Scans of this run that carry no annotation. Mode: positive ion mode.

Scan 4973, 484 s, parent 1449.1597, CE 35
strong (>30%): 416.214 1449.169
medium (5-30%): 147.076 149.606 149.617 248.124 270.145 398.203 417.216 702.342

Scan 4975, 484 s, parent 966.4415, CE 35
strong (>30%): 120.080 136.075 147.076 178.287 248.124 416.213 702.340 966.446
medium (5-30%): 130.049 961.662

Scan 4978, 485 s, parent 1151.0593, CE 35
strong (>30%): 120.080 136.075 178.291 248.123 288.155 416.213
medium (5-30%): 147.076 1060.121 1146.161 1148.321

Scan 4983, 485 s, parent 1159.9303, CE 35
strong (>30%): 147.076 178.289 248.123 416.213 702.341
medium (5-30%): 120.080 1154.585 1155.654 1156.658 1158.271

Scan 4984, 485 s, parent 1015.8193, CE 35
strong (>30%): 120.080 136.075 178.284 178.294 270.144 288.155 416.213 702.340
medium (5-30%): 248.123 574.281

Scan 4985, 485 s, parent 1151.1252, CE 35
strong (>30%): 120.080 136.075 147.076 149.607 149.617 248.124 288.155 416.214 702.340 1148.107

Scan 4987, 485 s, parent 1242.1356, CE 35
strong (>30%): 248.124 416.214
medium (5-30%): 147.076 178.288 398.203 417.217 702.342 1239.278 1239.494 1240.067

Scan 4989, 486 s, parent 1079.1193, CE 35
strong (>30%): 120.080 136.075 178.286 288.155 416.213 1077.372
medium (5-30%): 248.123 702.340 1058.788 1077.115

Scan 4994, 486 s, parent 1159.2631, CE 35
strong (>30%): 178.287 416.213
medium (5-30%): 120.080 130.049 136.075 147.076 248.123 417.217 702.340 1155.860

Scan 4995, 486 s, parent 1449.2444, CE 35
strong (>30%): 248.124 416.214 1449.225
medium (5-30%): 147.076 161.016 161.025 161.034 398.203 417.216 1445.490

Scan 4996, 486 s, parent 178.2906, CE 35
strong (>30%): 43.018 44.949 55.934 63.942 68.942 91.054 96.937 96.961 114.971 127.979

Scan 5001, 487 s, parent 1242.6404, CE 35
strong (>30%): 178.292 248.124 416.214 702.342
medium (5-30%): 120.080 136.075 147.076 178.282 398.203 417.216

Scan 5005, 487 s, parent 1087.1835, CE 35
strong (>30%): 120.080 136.075 147.076 248.123 416.213 702.340
medium (5-30%): 178.290 398.202 417.216 1084.501

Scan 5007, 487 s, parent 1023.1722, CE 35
strong (>30%): 120.080 136.075 147.076 178.290 248.123 416.213 702.340
medium (5-30%): 130.049 417.216 1018.287

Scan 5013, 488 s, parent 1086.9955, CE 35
strong (>30%): 178.292 248.124 416.213
medium (5-30%): 120.080 136.075 147.076 178.282 702.341 1083.501 1084.364

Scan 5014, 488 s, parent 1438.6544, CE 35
strong (>30%): 120.080 129.102 169.097 178.285 248.124 270.144 288.155 416.214 1437.065 1438.650

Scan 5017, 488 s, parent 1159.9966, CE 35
strong (>30%): 147.076 178.291 248.124 416.213
medium (5-30%): 120.080 136.075 417.216 702.339 1157.393 1158.474

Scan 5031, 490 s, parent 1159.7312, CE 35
strong (>30%): 248.123 416.213 702.340
medium (5-30%): 120.080 136.075 147.076 417.216 1156.041 1156.862 1157.253

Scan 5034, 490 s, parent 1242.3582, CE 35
strong (>30%): 178.289 248.124 416.214 1242.356
medium (5-30%): 147.076 398.203 417.217 702.341 1237.061 1239.196

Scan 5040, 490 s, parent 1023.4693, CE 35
strong (>30%): 120.080 136.075 147.076 248.124 416.213 702.340 1019.231 1023.462
medium (5-30%): 398.202 1020.631

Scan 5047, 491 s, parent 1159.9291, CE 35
strong (>30%): 147.076 178.293 248.123 416.213 702.340 1159.917
medium (5-30%): 120.080 178.283 398.203 1156.320

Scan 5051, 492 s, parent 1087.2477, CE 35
strong (>30%): 147.076 178.289 248.123 416.213 702.340 1087.240
medium (5-30%): 120.080 136.075 1064.461 1083.748

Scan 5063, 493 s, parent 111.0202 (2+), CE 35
strong (>30%): 88.503 116.962
medium (5-30%): 42.034 43.018 75.935 79.498 88.004 97.508 100.011 115.964

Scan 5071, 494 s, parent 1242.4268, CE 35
strong (>30%): 416.213 1242.438
medium (5-30%): 120.080 147.076 149.615 248.124 417.217 702.341 1238.990 1239.125

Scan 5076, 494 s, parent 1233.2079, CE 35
strong (>30%): 149.614 288.155 416.213 702.340 1228.192 1230.072 1230.934
medium (5-30%): 120.080 149.603 270.144

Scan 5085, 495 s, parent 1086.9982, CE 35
strong (>30%): 120.080 136.075 248.123 416.213 702.339
medium (5-30%): 147.076 398.202 417.216 1083.805 1084.616

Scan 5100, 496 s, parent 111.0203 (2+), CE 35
strong (>30%): 88.503 116.962
medium (5-30%): 42.034 43.018 75.935 79.498 88.004 100.011 134.972 178.290

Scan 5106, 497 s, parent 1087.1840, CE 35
strong (>30%): 120.080 136.075 147.076 248.123 416.213 702.340
medium (5-30%): 417.216 1082.504 1083.554 1084.869

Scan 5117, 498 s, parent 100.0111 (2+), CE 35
strong (>30%): 43.018 55.054 178.291
medium (5-30%): 42.034 44.013 55.018 58.028 58.065 72.044 178.281

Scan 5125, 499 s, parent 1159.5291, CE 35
strong (>30%): 147.076 149.608 149.618 248.123 416.213 702.341
medium (5-30%): 120.080 398.202 417.217 1156.532

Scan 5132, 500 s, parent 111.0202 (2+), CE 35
strong (>30%): 88.503 97.508 100.011 116.962
medium (5-30%): 42.034 43.018 75.935 97.009 115.964 134.972

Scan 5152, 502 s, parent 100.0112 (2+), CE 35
strong (>30%): 43.018 44.013 44.049 55.018 55.054 56.049 58.028 72.044 77.041 178.287

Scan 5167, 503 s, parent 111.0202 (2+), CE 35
strong (>30%): 88.503 97.508 100.011 116.962
medium (5-30%): 42.034 43.018 75.935 97.009 134.972 178.286

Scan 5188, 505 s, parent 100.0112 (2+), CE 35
strong (>30%): 178.288
medium (5-30%): 43.018 44.013 55.018 55.054 56.049 58.028 72.044 72.081 82.065

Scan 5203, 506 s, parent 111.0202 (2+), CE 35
strong (>30%): 88.503 116.962
medium (5-30%): 42.034 43.018 75.935 79.498 88.004 97.508 100.011 134.972

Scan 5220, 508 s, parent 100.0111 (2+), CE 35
strong (>30%): 42.034 43.018 44.013 55.018 55.054 56.049 58.028 58.065 72.044 178.288

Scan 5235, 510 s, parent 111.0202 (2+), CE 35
strong (>30%): 88.503 116.961
medium (5-30%): 42.034 43.018 75.935 79.498 97.508 100.011 134.972
weak (<5%): 88.004

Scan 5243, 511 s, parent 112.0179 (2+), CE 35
strong (>30%): 88.503 116.962
medium (5-30%): 42.034 75.935 97.508 100.011 134.972
weak (<5%): 79.498 89.005 93.946

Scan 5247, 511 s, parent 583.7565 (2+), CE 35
strong (>30%): 297.123
medium (5-30%): 298.127 299.139
weak (<5%): 253.133 269.128 271.107 279.112 565.243 585.260

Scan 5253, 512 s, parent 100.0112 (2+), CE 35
strong (>30%): 43.018 44.013 55.018 55.054 58.028 58.065 72.044 72.081 83.012 178.289

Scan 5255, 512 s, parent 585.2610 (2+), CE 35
strong (>30%): 585.260
medium (5-30%): 178.284 178.293 204.144 213.598 297.123 298.126 299.129 491.179 710.017

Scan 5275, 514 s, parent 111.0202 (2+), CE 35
strong (>30%): 88.503 97.508 100.011 116.962
medium (5-30%): 42.034 43.018 75.935 97.009 134.972 157.988

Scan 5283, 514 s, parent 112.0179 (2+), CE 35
strong (>30%): 88.503 116.961
medium (5-30%): 42.034 75.935 97.508 100.011 134.972
weak (<5%): 79.497 89.004 93.946

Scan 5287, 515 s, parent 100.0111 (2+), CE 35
strong (>30%): 43.018 44.013 55.018 55.054 58.028 72.044 82.065
medium (5-30%): 56.049 69.033 83.012

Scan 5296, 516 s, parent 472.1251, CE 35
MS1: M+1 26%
strong (>30%): 224.062
medium (5-30%): 127.035 185.107 264.094
weak (<5%): 197.052

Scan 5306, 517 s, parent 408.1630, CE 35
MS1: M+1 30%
strong (>30%): 224.063
medium (5-30%): 127.035 185.107 197.052 264.094
weak (<5%): 154.046 155.030

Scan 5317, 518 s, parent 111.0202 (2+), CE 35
strong (>30%): 88.503 116.961
medium (5-30%): 42.034 75.935 79.498 88.004 97.508 100.011 134.972
weak (<5%): 43.018

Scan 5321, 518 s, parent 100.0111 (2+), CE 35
strong (>30%): 43.018 55.054 58.028 178.290
medium (5-30%): 44.013 50.725 55.018 56.049 72.044 72.080

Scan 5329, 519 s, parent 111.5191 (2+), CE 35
strong (>30%): 88.503 116.962
medium (5-30%): 42.034 75.935 97.508 100.011 134.972
weak (<5%): 79.497 88.004 89.004

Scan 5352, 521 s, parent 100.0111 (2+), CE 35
strong (>30%): 43.018 44.013 55.018 55.054 58.028 72.044 178.285
medium (5-30%): 44.049 83.012 178.295

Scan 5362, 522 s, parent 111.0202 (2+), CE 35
strong (>30%): 88.503 97.508 100.011 116.962
medium (5-30%): 42.034 43.018 75.935 97.009 134.972 157.988

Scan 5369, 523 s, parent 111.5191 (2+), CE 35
strong (>30%): 88.503 116.962
medium (5-30%): 42.034 75.935 97.508 100.011 134.972
weak (<5%): 43.018 89.005 93.946

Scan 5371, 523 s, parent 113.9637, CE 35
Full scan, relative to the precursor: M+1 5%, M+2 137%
strong (>30%): 71.029
medium (5-30%): 40.987 42.034 58.998 62.024 80.034 82.013
weak (<5%): 41.038 43.018 44.049

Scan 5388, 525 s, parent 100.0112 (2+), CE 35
strong (>30%): 43.018 44.013 44.049 55.054 56.049 58.028 72.044 178.283 178.293
medium (5-30%): 72.080

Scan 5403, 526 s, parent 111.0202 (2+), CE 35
strong (>30%): 42.034 88.503 97.508 100.011 116.962 134.972
medium (5-30%): 43.018 75.935 115.964 157.988

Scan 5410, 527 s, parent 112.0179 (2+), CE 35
strong (>30%): 88.503 100.011 116.962
medium (5-30%): 42.034 75.935 97.508 134.972
weak (<5%): 89.005 93.946 157.988

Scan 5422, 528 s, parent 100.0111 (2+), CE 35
strong (>30%): 43.018 44.013 55.018 55.054 58.028 72.044
medium (5-30%): 56.049 58.065 72.081 83.085

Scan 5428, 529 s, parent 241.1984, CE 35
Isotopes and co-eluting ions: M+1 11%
strong (>30%): 75.026 93.036
medium (5-30%): 116.052
weak (<5%): 43.018 59.031 81.070 95.085 109.101 115.057 241.197

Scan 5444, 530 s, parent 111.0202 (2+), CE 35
strong (>30%): 88.503 97.508 100.011 116.962 134.972
medium (5-30%): 42.034 43.018 75.935 157.988
weak (<5%): 93.946

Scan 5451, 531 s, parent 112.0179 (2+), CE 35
strong (>30%): 88.503 116.962
medium (5-30%): 42.034 75.935 97.508 100.011 134.972
weak (<5%): 58.932 89.005 93.946

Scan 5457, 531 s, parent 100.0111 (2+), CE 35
strong (>30%): 42.034 43.018 44.013 55.018 55.054 58.028 72.044 72.081
medium (5-30%): 56.049 178.289

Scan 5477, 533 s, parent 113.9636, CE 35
strong (>30%): 71.029
medium (5-30%): 40.987 42.034 58.998 62.024 80.034 82.013
weak (<5%): 41.038 44.049 100.024

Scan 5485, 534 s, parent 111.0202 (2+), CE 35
strong (>30%): 42.034 88.503 97.508 100.011 116.962 134.972
medium (5-30%): 75.935 157.988
weak (<5%): 43.018 97.009

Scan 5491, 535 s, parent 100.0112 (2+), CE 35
strong (>30%): 42.034 43.018 44.013 55.018 55.054 56.049 58.028 72.044 72.080 178.284

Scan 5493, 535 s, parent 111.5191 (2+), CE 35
strong (>30%): 88.503 100.011 116.962
medium (5-30%): 42.034 75.935 97.508 134.972
weak (<5%): 89.005 111.519 157.988

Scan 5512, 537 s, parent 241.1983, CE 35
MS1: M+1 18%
strong (>30%): 75.026 93.036
medium (5-30%): 116.052
weak (<5%): 43.018 59.031 81.070 91.054 95.085 115.057 241.198

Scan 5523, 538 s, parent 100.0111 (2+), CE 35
strong (>30%): 43.018 44.013 50.725 55.018 55.054 58.028 72.044 178.292
medium (5-30%): 72.081 178.282

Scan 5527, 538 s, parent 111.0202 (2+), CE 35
strong (>30%): 88.503 97.508 100.011 116.962
medium (5-30%): 42.034 75.935 134.972 157.988
weak (<5%): 93.946 97.009

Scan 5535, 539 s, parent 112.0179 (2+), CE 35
strong (>30%): 88.503 100.011 116.962
medium (5-30%): 42.034 75.935 97.508 134.972
weak (<5%): 58.932 89.005 93.946

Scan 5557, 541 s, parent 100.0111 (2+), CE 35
strong (>30%): 43.018 44.013 55.054 58.029 58.065 72.080 178.287
medium (5-30%): 55.018 56.049 72.044

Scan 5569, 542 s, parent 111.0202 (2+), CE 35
strong (>30%): 88.503 97.508 100.011 116.962
medium (5-30%): 42.034 75.935 134.972 157.988
weak (<5%): 79.497 93.946

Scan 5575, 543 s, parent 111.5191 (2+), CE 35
strong (>30%): 88.503 97.508 100.011 116.962 134.972
medium (5-30%): 42.034 75.935 111.519 157.988
weak (<5%): 89.005

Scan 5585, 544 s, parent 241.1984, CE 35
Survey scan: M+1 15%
strong (>30%): 75.026 93.036
medium (5-30%): 116.052
weak (<5%): 59.031 62.989 77.041 115.057 241.198

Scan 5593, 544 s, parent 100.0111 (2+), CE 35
strong (>30%): 43.018 44.013 55.018 55.054 58.028 178.288
medium (5-30%): 42.034 50.726 72.044 77.041

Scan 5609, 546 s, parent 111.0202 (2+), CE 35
strong (>30%): 88.503 97.508 100.011 116.962
medium (5-30%): 42.034 75.935 134.972 157.988
weak (<5%): 93.946 97.009

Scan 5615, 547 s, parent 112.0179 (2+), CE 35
strong (>30%): 42.034 88.503 97.508 100.011 116.962 134.972
medium (5-30%): 58.932 75.935 93.946 157.988

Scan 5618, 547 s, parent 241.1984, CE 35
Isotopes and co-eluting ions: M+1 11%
strong (>30%): 75.026 93.036
medium (5-30%): 116.052
weak (<5%): 43.018 55.054 62.989 77.041 115.057 241.198

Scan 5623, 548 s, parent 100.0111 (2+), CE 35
strong (>30%): 43.018 44.013 55.054 58.029 72.044 72.081
medium (5-30%): 42.034 55.018 82.065 178.287

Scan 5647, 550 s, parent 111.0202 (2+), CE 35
strong (>30%): 42.034 88.503 97.508 100.011 116.962 134.972
medium (5-30%): 75.935 157.988
weak (<5%): 58.932 93.946

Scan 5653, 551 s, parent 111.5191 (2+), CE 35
strong (>30%): 42.034 88.503 97.508 100.011 116.962 134.972
medium (5-30%): 75.935 111.519 157.988
weak (<5%): 93.946

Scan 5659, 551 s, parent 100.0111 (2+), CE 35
strong (>30%): 43.018 55.054 72.080 178.289
medium (5-30%): 42.034 44.013 44.049 58.029 72.044 82.065

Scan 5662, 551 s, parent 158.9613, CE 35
strong (>30%): 76.933 117.959
medium (5-30%): 55.934 59.930 72.081 72.937 75.935 94.943
weak (<5%): 43.018 72.044

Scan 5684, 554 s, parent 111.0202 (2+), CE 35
strong (>30%): 88.503 100.011 116.962
medium (5-30%): 42.034 75.935 97.508 134.972
weak (<5%): 58.932 93.946 157.988

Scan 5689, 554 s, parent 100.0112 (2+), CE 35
strong (>30%): 43.018 44.013 55.054 58.028 72.080 178.287
medium (5-30%): 41.038 55.018 72.044 77.041

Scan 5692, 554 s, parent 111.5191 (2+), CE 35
strong (>30%): 88.503 100.011 116.962
medium (5-30%): 42.034 75.935 97.508 111.519 134.972
weak (<5%): 89.005 157.988

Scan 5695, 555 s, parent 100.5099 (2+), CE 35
strong (>30%): 43.018 60.044
medium (5-30%): 42.034 55.054 59.060
weak (<5%): 44.013 55.018 72.044 178.283 178.293

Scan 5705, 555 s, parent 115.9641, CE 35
strong (>30%): 75.026 93.036
medium (5-30%): 44.979 46.995 62.989 70.065 72.028 81.000
weak (<5%): 42.034 43.018

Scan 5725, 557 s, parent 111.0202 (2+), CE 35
strong (>30%): 42.034 88.503 97.508 100.011 116.962 134.972
medium (5-30%): 75.935 157.988
weak (<5%): 58.932 93.946

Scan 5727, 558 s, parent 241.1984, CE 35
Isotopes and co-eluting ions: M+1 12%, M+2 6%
strong (>30%): 75.026 93.036
medium (5-30%): 116.052
weak (<5%): 59.031 115.057 241.198

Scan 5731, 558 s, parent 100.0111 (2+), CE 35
strong (>30%): 43.018 44.013 55.054 178.288
medium (5-30%): 42.034 50.725 58.028 72.044 72.080 82.065

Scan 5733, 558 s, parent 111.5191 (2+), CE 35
strong (>30%): 88.503 100.011 116.962
medium (5-30%): 42.034 75.935 97.508 111.519 134.972
weak (<5%): 58.932 157.988

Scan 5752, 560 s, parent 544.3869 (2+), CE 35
strong (>30%): 89.059 104.107 133.086 485.264
medium (5-30%): 87.044 101.096 145.122 147.101 177.112 184.073

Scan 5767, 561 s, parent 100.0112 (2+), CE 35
strong (>30%): 43.018 44.013 55.018 55.054 58.029 72.044 72.080
medium (5-30%): 56.049 58.065 77.042

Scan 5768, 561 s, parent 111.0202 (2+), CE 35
strong (>30%): 88.503 100.011 116.962
medium (5-30%): 42.034 75.935 97.508 134.972 157.988
weak (<5%): 58.932 178.288

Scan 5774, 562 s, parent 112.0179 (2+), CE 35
strong (>30%): 88.503 100.011 116.962
medium (5-30%): 42.034 75.935 97.508 134.972
weak (<5%): 58.932 89.005 157.988

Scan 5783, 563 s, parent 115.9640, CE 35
strong (>30%): 75.026 93.036
medium (5-30%): 44.979 46.995 62.989 70.065 72.028 81.000
weak (<5%): 42.034 43.018

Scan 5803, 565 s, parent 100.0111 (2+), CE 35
strong (>30%): 42.034 43.018 44.013 55.018 55.054 72.080 178.282 178.292
medium (5-30%): 58.028 72.044

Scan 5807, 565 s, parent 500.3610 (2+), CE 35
strong (>30%): 89.059 133.086
medium (5-30%): 101.096 103.075 145.122 147.101 149.611 159.138 177.112 359.257

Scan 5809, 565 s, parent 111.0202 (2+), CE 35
strong (>30%): 42.034 88.503 97.508 100.011 116.962 134.972
medium (5-30%): 75.935 93.946 157.988
weak (<5%): 58.932

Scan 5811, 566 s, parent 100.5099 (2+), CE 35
strong (>30%): 43.018 60.044
medium (5-30%): 42.034 55.054 59.060
weak (<5%): 55.018 58.029 59.049 72.081 178.290

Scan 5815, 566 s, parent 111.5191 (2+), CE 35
strong (>30%): 42.034 88.503 97.508 100.011 116.962 134.972
medium (5-30%): 75.935 111.519 157.988
weak (<5%): 93.946

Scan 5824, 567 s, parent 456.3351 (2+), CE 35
strong (>30%): 89.059 133.085
medium (5-30%): 87.044 101.096 103.075 145.122 147.101 159.137 177.112 203.164

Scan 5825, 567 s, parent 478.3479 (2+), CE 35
strong (>30%): 89.059 215.063 224.063 369.086 438.119
medium (5-30%): 86.096 103.075 133.086 145.122 159.138

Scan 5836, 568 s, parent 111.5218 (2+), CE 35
strong (>30%): 88.503 100.011 116.962
medium (5-30%): 42.034 75.935 97.508 111.519 134.972 157.988
weak (<5%): 89.005

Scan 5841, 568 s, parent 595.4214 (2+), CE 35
strong (>30%): 89.059 133.085 145.122
medium (5-30%): 101.096 131.106 147.101 159.137 177.112 203.163 595.421

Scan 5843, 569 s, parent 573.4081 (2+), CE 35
strong (>30%): 89.059 133.085 145.122
medium (5-30%): 87.044 101.096 103.075 149.617 159.138 177.112 191.127

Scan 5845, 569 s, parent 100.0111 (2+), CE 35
strong (>30%): 43.018 55.018 55.054 72.080 178.287
medium (5-30%): 44.013 58.029 58.065 72.044 82.065

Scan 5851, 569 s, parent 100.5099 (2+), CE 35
strong (>30%): 43.018 59.060 60.044
medium (5-30%): 42.034 55.054 72.080 178.288
weak (<5%): 44.049 50.725 58.029

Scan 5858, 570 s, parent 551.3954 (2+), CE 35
strong (>30%): 89.059 133.085 145.122
medium (5-30%): 87.044 101.096 103.075 147.101 177.112 189.148 191.127

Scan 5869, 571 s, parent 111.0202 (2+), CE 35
strong (>30%): 42.034 88.503 97.508 100.011 116.962 134.972
medium (5-30%): 75.935 93.946 157.988
weak (<5%): 58.932

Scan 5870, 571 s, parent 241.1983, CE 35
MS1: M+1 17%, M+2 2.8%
strong (>30%): 75.026 93.036
medium (5-30%): 115.057 116.052
weak (<5%): 59.031 77.041 241.198

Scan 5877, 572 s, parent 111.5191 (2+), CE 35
strong (>30%): 88.503 100.011 116.962
medium (5-30%): 42.034 75.935 97.508 111.519 134.972 157.988
weak (<5%): 58.932

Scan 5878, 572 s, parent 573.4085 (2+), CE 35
strong (>30%): 89.059 103.075 133.086 159.138
medium (5-30%): 87.044 101.096 145.122 147.101 177.112 178.286

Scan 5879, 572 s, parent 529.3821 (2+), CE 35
strong (>30%): 89.059 133.086 145.122
medium (5-30%): 87.044 101.096 103.075 147.101 159.137 189.148 203.164

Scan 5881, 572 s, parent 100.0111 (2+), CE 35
strong (>30%): 43.018 44.013 55.054 58.029 72.044 72.080 178.290
medium (5-30%): 55.018 58.065 77.041

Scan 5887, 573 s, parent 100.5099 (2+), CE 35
strong (>30%): 43.018 60.044
medium (5-30%): 42.034 55.054 59.060
weak (<5%): 44.013 56.049 58.028 72.080

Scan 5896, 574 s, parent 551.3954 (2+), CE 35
strong (>30%): 89.059 133.086 159.138
medium (5-30%): 87.044 101.096 103.075 145.122 147.101 177.112 191.127

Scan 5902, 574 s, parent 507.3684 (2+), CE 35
strong (>30%): 89.059 133.086 145.122
medium (5-30%): 101.096 103.075 131.106 147.101 159.138 203.164 507.364

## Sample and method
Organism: Homo sapiens
Instrument: Thermo Orbitrap Fusion Lumos Tribrid
Sample: material: bone marrow serum; treatment: CD19 CAR T cell therapy; time: day 28 after CAR T infusion; method: reversed-phase positive; clinical group: leukemia, long-term responder to CD19 CAR T therapy; outcome: Long-term responders
Project: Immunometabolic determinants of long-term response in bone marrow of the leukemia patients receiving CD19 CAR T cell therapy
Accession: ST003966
